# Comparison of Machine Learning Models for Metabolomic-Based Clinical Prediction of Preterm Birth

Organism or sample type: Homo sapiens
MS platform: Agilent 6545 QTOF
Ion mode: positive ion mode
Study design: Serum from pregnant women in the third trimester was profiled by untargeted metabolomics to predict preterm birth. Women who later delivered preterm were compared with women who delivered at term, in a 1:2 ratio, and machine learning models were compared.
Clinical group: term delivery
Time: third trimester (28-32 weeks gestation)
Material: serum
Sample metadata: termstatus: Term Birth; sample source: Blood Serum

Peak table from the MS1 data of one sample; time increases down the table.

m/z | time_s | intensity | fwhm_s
687.438 | 642 | 2.4e3 | 12
544.004 | 642 | 8.3e2 | 12
311.197 | 643 | 1.7e3 | 6
283.223 | 643 | 1.3e3 | 4
688.518 | 643 | 7.5e2 | 10
567.887 | 644 | 3.2e3 | 12
684.960 | 644 | 1.0e3 | 12
687.939 | 644 | 1.4e3 | 12
503.353 | 645 | 1.0e3 | 7
883.594 | 645 | 1.8e3 | 10
571.367 | 645 | 1.7e3 | 13
465.955 | 645 | 1.2e3 | 13
442.300 | 645 | 9.3e2 | 11
559.372 | 645 | 9.1e2 | 12
450.814 | 646 | 2.9e3 | 13
466.290 | 646 | 9.3e2 | 13
371.275 | 646 | 8.8e2 | 16
884.597 | 646 | 7.2e2 | 11
331.187 | 647 | 2.8e3 | 4
465.244 | 647 | 1.1e3 | 6
354.262 | 647 | 6.3e2 | 4
451.315 | 647 | 1.3e3 | 12
529.329 | 647 | 9.0e2 | 13
665.926 | 648 | 2.1e3 | 13
335.124 | 648 | 1.3e3 | 4
567.348 | 649 | 1.6e3 | 5
662.947 | 649 | 1.2e3 | 14
281.171 | 649 | 7.9e2 | 5
508.374 | 649 | 7.6e2 | 9
665.425 | 649 | 3.2e3 | 13
367.186 | 649 | 1.0e3 | 6
545.874 | 650 | 3.3e3 | 13
537.360 | 650 | 1.1e3 | 13
295.166 | 651 | 1.5e3 | 4
514.988 | 651 | 8.3e2 | 14
451.280 | 651 | 7.3e2 | 12
70.991 | 651 | 1.2e3 | 90
546.375 | 652 | 2.0e3 | 14
409.197 | 652 | 1.9e3 | 4
514.653 | 652 | 9.2e2 | 16
428.800 | 652 | 1.5e3 | 11
643.412 | 653 | 4.1e3 | 13
649.448 | 654 | 3.0e3 | 9
431.780 | 654 | 2.5e3 | 12
429.302 | 654 | 7.0e2 | 12
314.304 | 654 | 1.8e3 | 3
91.504 | 655 | 2.6e3 | 138
354.262 | 655 | 6.8e2 | 3
331.187 | 655 | 1.6e3 | 3
269.247 | 655 | 8.0e2 | 4
339.156 | 655 | 2.3e3 | 4
518.367 | 655 | 1.1e3 | 2
641.435 | 655 | 1.1e3 | 14
319.223 | 655 | 5.8e2 | 10
839.568 | 656 | 2.5e3 | 9
695.395 | 656 | 8.5e2 | 3
465.244 | 656 | 2.0e3 | 4
369.127 | 656 | 5.8e2 | 2
640.934 | 656 | 1.6e3 | 14
515.346 | 656 | 9.6e2 | 12
523.861 | 657 | 3.1e3 | 12
738.471 | 657 | 7.5e2 | 11
409.197 | 658 | 1.8e3 | 4
526.840 | 658 | 4.2e3 | 13
411.092 | 658 | 1.7e3 | 4
635.432 | 659 | 6.9e2 | 3
515.854 | 659 | 5.9e2 | 19
499.978 | 660 | 1.0e3 | 13
618.921 | 660 | 1.8e3 | 14
315.228 | 661 | 1.3e3 | 8
591.405 | 661 | 9.9e2 | 4
498.325 | 661 | 5.7e2 | 14
619.422 | 662 | 1.3e3 | 13
354.263 | 662 | 1.4e3 | 4
622.401 | 662 | 1.1e3 | 13
621.900 | 662 | 2.9e3 | 13
795.542 | 662 | 2.4e3 | 10
547.379 | 663 | 1.6e3 | 4
353.207 | 663 | 1.4e3 | 4
409.767 | 663 | 1.2e3 | 10
485.303 | 663 | 1.1e3 | 13
716.960 | 663 | 8.1e2 | 12
796.545 | 663 | 9.4e2 | 11
504.827 | 664 | 3.9e3 | 13
483.651 | 664 | 5.7e2 | 14
498.398 | 664 | 6.7e2 | 4
501.848 | 665 | 3.0e3 | 12
503.353 | 665 | 2.3e3 | 4
201.975 | 665 | 1.0e3 | 91
493.334 | 665 | 9.0e2 | 10
409.265 | 665 | 2.9e3 | 12
713.981 | 665 | 5.7e2 | 13
327.228 | 666 | 1.2e3 | 4
331.223 | 666 | 1.5e3 | 5
716.459 | 666 | 9.8e2 | 13
459.327 | 666 | 3.5e3 | 4
605.421 | 667 | 1.4e3 | 8
597.409 | 667 | 1.3e3 | 13
485.637 | 667 | 8.2e2 | 13
588.394 | 668 | 5.8e2 | 12
600.388 | 668 | 1.2e3 | 13
350.325 | 668 | 6.6e2 | 5
186.583 | 668 | 1.2e3 | 4
596.908 | 669 | 1.9e3 | 14
581.364 | 670 | 9.5e2 | 7
470.961 | 671 | 6.5e2 | 14
694.445 | 671 | 1.3e3 | 13
470.627 | 672 | 8.4e2 | 13
387.252 | 672 | 6.8e2 | 12
566.381 | 672 | 6.5e2 | 14
479.835 | 673 | 2.3e3 | 11
361.176 | 673 | 1.3e3 | 6
691.967 | 673 | 6.8e2 | 13
751.515 | 673 | 2.2e3 | 10
941.636 | 673 | 6.1e2 | 9
545.306 | 674 | 6.8e2 | 4
574.895 | 674 | 2.0e3 | 14
577.874 | 674 | 2.8e3 | 12
752.519 | 674 | 7.0e2 | 10
471.321 | 674 | 6.1e2 | 15
483.316 | 675 | 9.8e2 | 11
575.396 | 676 | 1.4e3 | 13
578.375 | 676 | 1.1e3 | 12
673.435 | 676 | 6.3e2 | 13
672.432 | 676 | 2.0e3 | 14
669.955 | 677 | 9.6e2 | 12
349.176 | 677 | 1.5e3 | 4
479.259 | 678 | 7.8e2 | 7
670.456 | 678 | 7.1e2 | 11
439.188 | 679 | 9.2e2 | 4
458.324 | 679 | 7.2e2 | 12
509.307 | 680 | 1.1e3 | 8
519.325 | 680 | 6.3e2 | 14
460.801 | 680 | 1.6e3 | 12
897.609 | 680 | 7.6e2 | 12
457.821 | 680 | 1.4e3 | 11
555.861 | 681 | 2.8e3 | 12
375.249 | 681 | 7.1e2 | 5
361.176 | 681 | 1.3e3 | 8
331.223 | 681 | 5.7e2 | 7
555.360 | 682 | 4.3e3 | 13
460.299 | 682 | 3.7e3 | 12
552.881 | 682 | 2.0e3 | 14
650.921 | 682 | 1.4e3 | 15
391.186 | 683 | 7.3e2 | 5
648.443 | 683 | 7.2e2 | 14
707.489 | 683 | 1.2e3 | 9
693.474 | 684 | 7.3e2 | 6
271.165 | 685 | 6.0e2 | 4
650.420 | 686 | 2.3e3 | 12
647.942 | 686 | 1.1e3 | 14
504.649 | 686 | 7.0e2 | 11
524.369 | 686 | 1.1e3 | 8
649.448 | 686 | 1.3e3 | 6
223.988 | 686 | 6.1e2 | 95
315.228 | 687 | 7.5e2 | 9
479.260 | 687 | 3.0e3 | 4
336.289 | 687 | 9.2e2 | 4
503.333 | 687 | 5.8e2 | 9
502.336 | 687 | 6.7e2 | 5
605.421 | 688 | 1.5e3 | 6
723.427 | 688 | 1.1e3 | 3
327.228 | 688 | 6.7e2 | 3
600.466 | 688 | 7.9e2 | 5
628.908 | 689 | 1.5e3 | 14
556.440 | 690 | 8.3e2 | 5
533.346 | 690 | 3.6e3 | 13
530.868 | 690 | 1.7e3 | 13
435.808 | 690 | 7.4e2 | 10
853.583 | 690 | 8.7e2 | 10
625.928 | 691 | 1.1e3 | 14
325.212 | 691 | 6.1e2 | 7
533.848 | 691 | 2.0e3 | 13
517.369 | 691 | 1.7e3 | 6
561.396 | 691 | 1.6e3 | 6
438.286 | 691 | 1.9e3 | 12
628.406 | 692 | 2.1e3 | 14
512.413 | 692 | 7.3e2 | 6
473.343 | 693 | 1.6e3 | 6
233.189 | 693 | 7.8e2 | 4
429.317 | 695 | 1.3e3 | 6
606.895 | 696 | 1.3e3 | 14
603.915 | 696 | 1.1e3 | 14
385.291 | 696 | 6.9e2 | 6
663.463 | 696 | 5.7e2 | 9
512.502 | 696 | 1.9e3 | 5
607.396 | 697 | 6.5e2 | 13
511.333 | 697 | 2.9e3 | 12
509.356 | 698 | 7.0e2 | 13
604.417 | 698 | 7.2e2 | 15
606.393 | 698 | 2.3e3 | 12
701.453 | 698 | 6.5e2 | 14
511.834 | 699 | 1.5e3 | 13
508.855 | 699 | 1.3e3 | 12
425.213 | 700 | 6.7e2 | 4
416.273 | 700 | 8.4e2 | 10
809.557 | 703 | 6.1e2 | 11
549.338 | 703 | 1.1e3 | 3
493.276 | 704 | 2.8e3 | 4
516.350 | 704 | 7.1e2 | 4
473.342 | 704 | 5.8e2 | 4
581.902 | 705 | 1.0e3 | 14
429.317 | 705 | 8.2e2 | 4
297.239 | 706 | 1.6e3 | 4
341.265 | 706 | 1.5e3 | 4
315.228 | 706 | 2.4e3 | 4
584.380 | 706 | 1.9e3 | 13
385.290 | 707 | 9.5e2 | 4
679.440 | 707 | 9.6e2 | 14
486.842 | 707 | 9.2e2 | 11
199.169 | 707 | 2.2e3 | 4
332.278 | 707 | 1.8e3 | 5
111.116 | 708 | 1.6e3 | 4
489.320 | 708 | 1.7e3 | 13
582.404 | 708 | 6.7e2 | 12
487.342 | 709 | 7.0e2 | 14
465.353 | 710 | 6.1e2 | 3
105.953 | 710 | 8.7e2 | 87
657.929 | 712 | 7.4e2 | 11
562.869 | 714 | 1.0e3 | 12
146.980 | 714 | 3.5e3 | 91
559.889 | 714 | 8.1e2 | 12
657.427 | 715 | 9.1e2 | 14
562.367 | 715 | 1.7e3 | 12
654.949 | 715 | 5.7e2 | 13
335.150 | 716 | 1.4e3 | 4
560.391 | 716 | 6.6e2 | 11
466.533 | 717 | 1.5e3 | 6
496.361 | 717 | 8.8e2 | 3
473.285 | 717 | 1.8e3 | 4
467.809 | 718 | 5.8e2 | 8
103.955 | 719 | 2.1e3 | 86
311.254 | 719 | 1.7e3 | 8
663.462 | 719 | 8.2e2 | 8
467.307 | 720 | 1.0e3 | 9
635.414 | 720 | 8.1e2 | 15
355.280 | 720 | 1.6e3 | 7
632.936 | 721 | 6.1e2 | 15
421.254 | 721 | 6.3e2 | 6
635.916 | 721 | 5.9e2 | 16
444.330 | 721 | 5.9e2 | 4
540.533 | 721 | 3.0e3 | 6
614.481 | 721 | 7.0e2 | 8
619.437 | 722 | 1.3e3 | 7
498.376 | 722 | 5.8e2 | 3
489.353 | 722 | 1.6e3 | 3
509.380 | 722 | 9.6e2 | 3
751.458 | 722 | 8.8e2 | 3
140.067 | 722 | 8.0e2 | 6
531.364 | 722 | 6.3e2 | 2
475.301 | 723 | 1.1e3 | 3
90.976 | 723 | 8.9e2 | 3
432.330 | 723 | 8.6e2 | 3
487.338 | 723 | 6.8e2 | 3
326.161 | 723 | 8.4e2 | 5
415.303 | 723 | 6.0e2 | 3
527.254 | 723 | 6.0e2 | 2
575.411 | 723 | 1.6e3 | 7
226.950 | 723 | 1.3e3 | 3
533.379 | 724 | 9.3e2 | 5
537.338 | 724 | 9.0e2 | 3
461.321 | 724 | 7.1e2 | 5
795.484 | 724 | 6.0e2 | 4
485.111 | 724 | 2.0e3 | 3
508.295 | 724 | 9.0e2 | 5
570.455 | 724 | 8.4e2 | 7
508.186 | 725 | 7.8e2 | 4
507.291 | 725 | 4.0e3 | 5
531.382 | 725 | 1.8e3 | 6
540.354 | 726 | 1.1e3 | 13
526.429 | 726 | 8.7e2 | 7
530.367 | 726 | 2.5e3 | 4
487.358 | 727 | 1.4e3 | 7
537.876 | 727 | 5.8e2 | 15
540.856 | 728 | 6.2e2 | 15
443.332 | 729 | 1.8e3 | 7
124.087 | 729 | 1.2e3 | 144
399.306 | 729 | 8.8e2 | 7
378.356 | 730 | 6.2e2 | 7
613.401 | 731 | 7.8e2 | 13
385.166 | 733 | 3.7e3 | 3
329.246 | 733 | 1.7e3 | 3
373.210 | 733 | 9.8e2 | 5
118.122 | 733 | 8.8e2 | 152
356.350 | 733 | 6.3e2 | 5
495.568 | 733 | 1.8e3 | 7
333.275 | 734 | 5.7e2 | 7
518.341 | 734 | 9.7e2 | 10
509.379 | 734 | 6.5e2 | 4
563.354 | 735 | 8.5e2 | 3
586.429 | 735 | 5.9e2 | 4
311.150 | 735 | 1.4e3 | 4
352.177 | 736 | 3.8e3 | 5
591.388 | 738 | 6.0e2 | 13
123.091 | 739 | 1.3e3 | 140
111.020 | 739 | 6.4e2 | 107
490.351 | 739 | 3.4e3 | 4
520.579 | 739 | 8.0e2 | 11
467.274 | 740 | 5.9e2 | 5
832.575 | 741 | 8.8e2 | 2
809.500 | 741 | 1.5e3 | 3
305.246 | 742 | 2.1e3 | 3
429.153 | 742 | 9.3e2 | 4
349.210 | 742 | 8.7e2 | 4
508.579 | 742 | 7.9e2 | 9
365.160 | 743 | 6.0e2 | 5
381.202 | 745 | 7.5e2 | 6
186.980 | 745 | 2.1e3 | 13
115.964 | 745 | 7.3e2 | 20
576.330 | 745 | 6.4e2 | 4
98.961 | 745 | 2.9e3 | 17
139.988 | 745 | 1.0e3 | 13
544.382 | 746 | 9.4e2 | 3
521.307 | 746 | 8.0e2 | 5
101.964 | 746 | 6.3e2 | 13
145.954 | 746 | 1.3e3 | 12
140.995 | 746 | 1.0e3 | 13
126.967 | 746 | 8.4e2 | 14
114.956 | 746 | 7.7e2 | 14
85.941 | 747 | 6.8e2 | 10
99.968 | 747 | 1.4e3 | 13
100.956 | 747 | 9.7e2 | 18
637.303 | 747 | 8.0e2 | 3
143.959 | 747 | 2.8e3 | 14
548.392 | 748 | 1.7e3 | 3
405.153 | 749 | 1.3e3 | 7
340.164 | 749 | 1.1e3 | 6
451.300 | 749 | 8.4e2 | 3
341.159 | 749 | 7.1e2 | 7
727.273 | 749 | 3.1e3 | 3
525.317 | 749 | 2.9e3 | 3
568.564 | 749 | 8.3e2 | 8
463.337 | 749 | 2.4e3 | 5
559.394 | 749 | 1.2e3 | 4
511.334 | 749 | 8.5e2 | 4
707.373 | 749 | 5.8e2 | 3
489.353 | 750 | 2.0e3 | 5
513.352 | 750 | 1.5e3 | 3
140.067 | 750 | 1.3e3 | 5
437.192 | 750 | 1.2e3 | 7
461.321 | 750 | 6.9e2 | 4
557.377 | 750 | 2.5e3 | 3
485.320 | 750 | 1.2e3 | 4
90.976 | 750 | 8.5e2 | 3
281.247 | 750 | 8.3e2 | 4
558.470 | 750 | 6.7e2 | 4
515.367 | 750 | 6.1e2 | 5
579.359 | 750 | 6.0e2 | 3
561.410 | 750 | 1.4e3 | 5
509.319 | 751 | 6.3e2 | 6
487.338 | 751 | 2.0e3 | 7
531.362 | 751 | 1.6e3 | 3
640.343 | 751 | 1.4e3 | 3
553.343 | 751 | 5.8e2 | 3
523.599 | 752 | 4.3e3 | 9
532.455 | 752 | 6.4e2 | 4
486.413 | 752 | 6.1e2 | 4
381.202 | 753 | 1.4e3 | 4
510.413 | 754 | 7.7e2 | 4
477.353 | 754 | 7.6e2 | 4
115.963 | 755 | 5.8e2 | 25
140.995 | 756 | 9.2e2 | 16
145.954 | 756 | 1.1e3 | 25
548.611 | 756 | 6.5e2 | 14
101.964 | 758 | 6.1e2 | 19
535.395 | 758 | 1.4e3 | 4
186.980 | 758 | 2.1e3 | 18
243.883 | 760 | 1.3e3 | 10
284.910 | 760 | 1.0e3 | 10
536.611 | 761 | 7.0e2 | 12
502.351 | 764 | 1.2e3 | 3
487.337 | 764 | 9.2e2 | 3
363.182 | 765 | 3.4e3 | 3
574.408 | 765 | 9.2e2 | 3
491.309 | 766 | 5.7e2 | 5
558.398 | 767 | 2.7e3 | 3
535.322 | 767 | 1.8e3 | 3
552.633 | 770 | 7.5e2 | 13
502.387 | 771 | 1.7e3 | 4
514.445 | 774 | 3.3e3 | 3
469.387 | 774 | 2.7e3 | 4
521.418 | 775 | 1.3e3 | 6
582.205 | 777 | 1.2e3 | 2
584.486 | 777 | 1.9e3 | 2
614.459 | 777 | 9.4e2 | 3
559.129 | 777 | 6.6e2 | 2
605.375 | 778 | 1.3e3 | 3
542.384 | 778 | 1.3e3 | 4
613.366 | 778 | 1.3e3 | 6
535.333 | 778 | 1.1e3 | 7
537.411 | 778 | 4.0e3 | 3
559.393 | 778 | 1.8e3 | 3
541.383 | 778 | 1.6e3 | 5
511.335 | 778 | 1.5e3 | 5
437.192 | 778 | 1.3e3 | 7
543.398 | 778 | 9.6e2 | 5
489.353 | 779 | 3.4e3 | 5
519.306 | 779 | 1.7e3 | 3
140.068 | 779 | 1.2e3 | 7
537.350 | 779 | 1.2e3 | 5
